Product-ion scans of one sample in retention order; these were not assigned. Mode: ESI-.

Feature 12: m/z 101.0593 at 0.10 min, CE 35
less abundant (10-40%):
59.024 / 59.049
abundant (above 40% of base peak):
59.012 / 57.033

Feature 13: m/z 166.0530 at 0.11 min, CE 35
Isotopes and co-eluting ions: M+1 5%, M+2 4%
low abundance (below 10%):
80.964
less abundant (10-40%):
79.956
abundant (above 40% of base peak):
166.053

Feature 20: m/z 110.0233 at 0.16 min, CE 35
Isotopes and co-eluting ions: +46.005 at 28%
abundant (above 40% of base peak):
76.844 / 84.249 / 68.549

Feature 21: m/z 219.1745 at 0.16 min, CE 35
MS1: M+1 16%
low abundance (below 10%):
219.220 / 219.264 / 219.096 / 219.198 / 219.116
abundant (above 40% of base peak):
219.174

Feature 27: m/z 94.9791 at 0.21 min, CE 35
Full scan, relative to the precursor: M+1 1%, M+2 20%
abundant (above 40% of base peak):
76.969 / 94.979

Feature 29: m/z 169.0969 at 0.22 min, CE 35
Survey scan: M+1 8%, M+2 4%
low abundance (below 10%):
71.012 / 125.096 / 84.084 / 153.908 / 73.937 / 149.835 / 68.012 / 143.866 / 56.965
abundant (above 40% of base peak):
169.097

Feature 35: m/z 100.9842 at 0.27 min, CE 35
low abundance (below 10%):
99.041
abundant (above 40% of base peak):
56.994 / 60.992

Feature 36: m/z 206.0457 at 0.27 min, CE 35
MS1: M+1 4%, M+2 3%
low abundance (below 10%):
79.956
abundant (above 40% of base peak):
166.053

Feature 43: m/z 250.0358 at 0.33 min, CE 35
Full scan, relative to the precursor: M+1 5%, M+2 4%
low abundance (below 10%):
79.956
abundant (above 40% of base peak):
166.053

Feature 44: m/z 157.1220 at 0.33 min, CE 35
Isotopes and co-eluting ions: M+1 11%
less abundant (10-40%):
90.970 / 113.059
abundant (above 40% of base peak):
157.122

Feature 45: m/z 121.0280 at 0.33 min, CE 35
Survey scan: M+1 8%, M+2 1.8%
low abundance (below 10%):
97.929 / 70.923
less abundant (10-40%):
93.033 / 94.991
abundant (above 40% of base peak):
121.028

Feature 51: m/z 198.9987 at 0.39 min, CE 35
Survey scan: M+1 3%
less abundant (10-40%):
68.994 / 58.992 / 146.986
abundant (above 40% of base peak):
128.995

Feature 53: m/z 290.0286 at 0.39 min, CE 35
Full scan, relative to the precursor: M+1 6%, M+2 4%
low abundance (below 10%):
168.049 / 91.241 / 91.246 / 71.507 / 146.213 / 256.515 / 118.722 / 238.297 / 74.719 / 70.170
abundant (above 40% of base peak):
166.053

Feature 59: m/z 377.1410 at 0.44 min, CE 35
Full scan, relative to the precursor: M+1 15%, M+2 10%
low abundance (below 10%):
79.956
abundant (above 40% of base peak):
166.053

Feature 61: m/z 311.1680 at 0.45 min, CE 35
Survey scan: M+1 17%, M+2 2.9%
low abundance (below 10%):
183.011 / 204.913 / 250.901 / 219.112 / 54.042 / 103.050 / 68.068
abundant (above 40% of base peak):
311.168

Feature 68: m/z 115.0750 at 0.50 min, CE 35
low abundance (below 10%):
78.021 / 79.019
less abundant (10-40%):
115.075 / 68.994 / 71.049
abundant (above 40% of base peak):
71.012

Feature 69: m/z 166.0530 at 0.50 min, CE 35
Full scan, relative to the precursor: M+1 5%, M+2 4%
low abundance (below 10%):
80.964
less abundant (10-40%):
79.956
abundant (above 40% of base peak):
166.053

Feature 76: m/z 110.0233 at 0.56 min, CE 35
abundant (above 40% of base peak):
50.212

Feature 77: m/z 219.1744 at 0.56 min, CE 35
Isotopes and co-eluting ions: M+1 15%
low abundance (below 10%):
219.220 / 219.090 / 219.114 / 219.268
abundant (above 40% of base peak):
219.174

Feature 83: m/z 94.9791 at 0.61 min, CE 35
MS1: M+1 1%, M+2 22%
abundant (above 40% of base peak):
94.979 / 76.969

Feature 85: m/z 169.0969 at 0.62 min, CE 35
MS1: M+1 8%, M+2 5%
low abundance (below 10%):
71.012 / 125.096 / 81.951 / 127.162 / 66.033 / 65.945
abundant (above 40% of base peak):
169.097

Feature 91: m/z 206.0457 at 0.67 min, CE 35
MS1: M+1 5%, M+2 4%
low abundance (below 10%):
79.956
abundant (above 40% of base peak):
166.053

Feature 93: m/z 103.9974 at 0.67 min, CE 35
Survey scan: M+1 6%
low abundance (below 10%):
86.042 / 84.019
abundant (above 40% of base peak):
60.008

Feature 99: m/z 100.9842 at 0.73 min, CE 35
abundant (above 40% of base peak):
56.994 / 60.992

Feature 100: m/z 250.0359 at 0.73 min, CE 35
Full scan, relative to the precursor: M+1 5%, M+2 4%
abundant (above 40% of base peak):
166.053

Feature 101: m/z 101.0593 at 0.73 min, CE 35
less abundant (10-40%):
59.024
abundant (above 40% of base peak):
59.012 / 57.033 / 59.049

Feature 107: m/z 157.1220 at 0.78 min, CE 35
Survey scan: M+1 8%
low abundance (below 10%):
130.916 / 64.053
less abundant (10-40%):
90.970 / 113.059
abundant (above 40% of base peak):
157.122

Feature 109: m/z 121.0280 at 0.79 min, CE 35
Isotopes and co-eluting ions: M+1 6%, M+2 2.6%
low abundance (below 10%):
79.956 / 64.994 / 65.017 / 50.950
less abundant (10-40%):
93.033
abundant (above 40% of base peak):
121.028

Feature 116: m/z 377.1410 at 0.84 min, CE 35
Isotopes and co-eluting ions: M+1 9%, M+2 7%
low abundance (below 10%):
79.956
abundant (above 40% of base peak):
166.053

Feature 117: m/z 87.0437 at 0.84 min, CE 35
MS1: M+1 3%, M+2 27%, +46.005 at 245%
low abundance (below 10%):
51.090 / 64.558 / 52.724 / 52.710
abundant (above 40% of base peak):
87.044

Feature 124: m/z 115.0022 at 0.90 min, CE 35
low abundance (below 10%):
59.013 / 68.893
less abundant (10-40%):
68.994 / 71.049 / 115.002
abundant (above 40% of base peak):
71.012

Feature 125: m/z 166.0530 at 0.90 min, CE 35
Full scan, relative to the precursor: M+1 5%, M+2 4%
low abundance (below 10%):
80.964
less abundant (10-40%):
79.956
abundant (above 40% of base peak):
166.053

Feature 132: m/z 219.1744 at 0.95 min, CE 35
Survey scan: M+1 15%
low abundance (below 10%):
219.138 / 219.255 / 219.082 / 219.115 / 219.221 / 219.129 / 219.197
abundant (above 40% of base peak):
219.175

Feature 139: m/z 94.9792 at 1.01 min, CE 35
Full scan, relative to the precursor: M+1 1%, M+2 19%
abundant (above 40% of base peak):
94.979 / 76.969

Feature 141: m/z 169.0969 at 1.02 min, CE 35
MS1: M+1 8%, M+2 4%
low abundance (below 10%):
71.012 / 125.096 / 68.012 / 125.060 / 81.951 / 71.085 / 51.029
abundant (above 40% of base peak):
169.097

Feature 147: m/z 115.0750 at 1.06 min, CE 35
low abundance (below 10%):
59.013
less abundant (10-40%):
115.075 / 71.049 / 68.994
abundant (above 40% of base peak):
71.012

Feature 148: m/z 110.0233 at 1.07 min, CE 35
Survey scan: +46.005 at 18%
abundant (above 40% of base peak):
95.446 / 84.317 / 81.014 / 66.585 / 50.417

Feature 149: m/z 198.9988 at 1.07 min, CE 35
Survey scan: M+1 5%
less abundant (10-40%):
68.994 / 58.992 / 146.986
abundant (above 40% of base peak):
128.995

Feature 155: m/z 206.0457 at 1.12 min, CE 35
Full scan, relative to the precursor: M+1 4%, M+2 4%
low abundance (below 10%):
79.956
abundant (above 40% of base peak):
166.053

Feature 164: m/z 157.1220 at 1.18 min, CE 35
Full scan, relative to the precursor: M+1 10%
low abundance (below 10%):
74.996
less abundant (10-40%):
90.970 / 113.059
abundant (above 40% of base peak):
157.122

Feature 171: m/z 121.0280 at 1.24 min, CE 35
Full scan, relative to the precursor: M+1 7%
low abundance (below 10%):
82.249 / 88.290 / 50.323 / 94.992 / 66.686 / 53.521 / 64.830 / 50.730
less abundant (10-40%):
93.033 / 91.242
abundant (above 40% of base peak):
121.028

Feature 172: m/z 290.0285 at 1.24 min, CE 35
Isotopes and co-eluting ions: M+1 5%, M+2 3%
low abundance (below 10%):
243.047 / 269.198 / 70.028 / 179.106
abundant (above 40% of base peak):
166.053

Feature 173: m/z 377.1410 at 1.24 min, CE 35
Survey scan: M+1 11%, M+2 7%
low abundance (below 10%):
79.956
abundant (above 40% of base peak):
166.053

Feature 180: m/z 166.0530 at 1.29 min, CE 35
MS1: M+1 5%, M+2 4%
low abundance (below 10%):
80.964
less abundant (10-40%):
79.956
abundant (above 40% of base peak):
166.053

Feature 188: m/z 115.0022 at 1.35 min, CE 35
low abundance (below 10%):
71.049 / 68.994 / 59.012 / 58.959
less abundant (10-40%):
115.002
abundant (above 40% of base peak):
71.012

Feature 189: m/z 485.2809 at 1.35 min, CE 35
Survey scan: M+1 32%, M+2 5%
low abundance (below 10%):
53.921 / 53.919 / 469.248
abundant (above 40% of base peak):
485.281

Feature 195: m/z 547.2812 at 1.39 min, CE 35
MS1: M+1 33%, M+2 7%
low abundance (below 10%):
53.921
abundant (above 40% of base peak):
485.281

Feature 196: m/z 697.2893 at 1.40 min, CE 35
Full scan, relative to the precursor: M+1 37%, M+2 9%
low abundance (below 10%):
297.125
abundant (above 40% of base peak):
60.992

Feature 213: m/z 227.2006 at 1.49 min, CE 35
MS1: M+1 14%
low abundance (below 10%):
227.290 / 227.248 / 227.123
abundant (above 40% of base peak):
227.201

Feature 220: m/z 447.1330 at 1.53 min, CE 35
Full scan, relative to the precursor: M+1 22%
low abundance (below 10%):
78.958 / 149.000 / 417.123 / 179.010 / 225.007 / 158.924
abundant (above 40% of base peak):
447.133

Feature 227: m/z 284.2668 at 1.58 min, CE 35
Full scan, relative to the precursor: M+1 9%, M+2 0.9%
low abundance (below 10%):
284.318 / 284.200 / 284.153
abundant (above 40% of base peak):
284.267

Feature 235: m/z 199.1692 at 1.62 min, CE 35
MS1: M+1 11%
low abundance (below 10%):
128.996 / 68.994
abundant (above 40% of base peak):
199.169

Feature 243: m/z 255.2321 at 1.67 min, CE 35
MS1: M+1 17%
low abundance (below 10%):
255.187 / 255.177 / 255.135
abundant (above 40% of base peak):
255.232

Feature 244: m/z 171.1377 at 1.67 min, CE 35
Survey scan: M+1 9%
low abundance (below 10%):
171.162 / 171.202 / 171.081 / 171.106
abundant (above 40% of base peak):
171.138

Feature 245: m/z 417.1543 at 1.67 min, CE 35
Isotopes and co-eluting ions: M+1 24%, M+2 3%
low abundance (below 10%):
91.054
abundant (above 40% of base peak):
135.044

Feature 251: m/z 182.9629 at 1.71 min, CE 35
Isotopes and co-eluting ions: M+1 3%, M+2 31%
low abundance (below 10%):
112.984 / 182.963 / 92.077 / 68.995 / 132.055
abundant (above 40% of base peak):
112.960

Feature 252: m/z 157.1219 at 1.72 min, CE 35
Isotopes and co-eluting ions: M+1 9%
low abundance (below 10%):
157.072 / 157.179 / 157.144 / 157.166
abundant (above 40% of base peak):
157.122

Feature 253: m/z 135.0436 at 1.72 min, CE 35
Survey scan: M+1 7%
low abundance (below 10%):
108.020 / 107.049 / 53.958
less abundant (10-40%):
91.054
abundant (above 40% of base peak):
135.044

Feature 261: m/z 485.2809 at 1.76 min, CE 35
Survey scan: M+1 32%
low abundance (below 10%):
53.921 / 53.918 / 469.251
abundant (above 40% of base peak):
485.281

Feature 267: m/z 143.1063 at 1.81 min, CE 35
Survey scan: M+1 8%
low abundance (below 10%):
114.879
abundant (above 40% of base peak):
143.106

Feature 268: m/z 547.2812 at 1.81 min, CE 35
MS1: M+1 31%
low abundance (below 10%):
53.921
abundant (above 40% of base peak):
485.281

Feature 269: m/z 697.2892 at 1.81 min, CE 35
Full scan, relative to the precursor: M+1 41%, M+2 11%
low abundance (below 10%):
297.125 / 78.958
abundant (above 40% of base peak):
60.992

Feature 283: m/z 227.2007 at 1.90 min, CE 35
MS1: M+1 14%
low abundance (below 10%):
209.165
abundant (above 40% of base peak):
227.201

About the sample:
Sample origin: Mus musculus
Instrument: Thermo Q Exactive Orbitrap
Genotype: Akita diabetic dam
Material: fetal heart
Treatment: 13C-glucose infusion of dam for 3 hours
Time: embryonic day 12
Health: diabetic pregnancy (hyperglycemic)
This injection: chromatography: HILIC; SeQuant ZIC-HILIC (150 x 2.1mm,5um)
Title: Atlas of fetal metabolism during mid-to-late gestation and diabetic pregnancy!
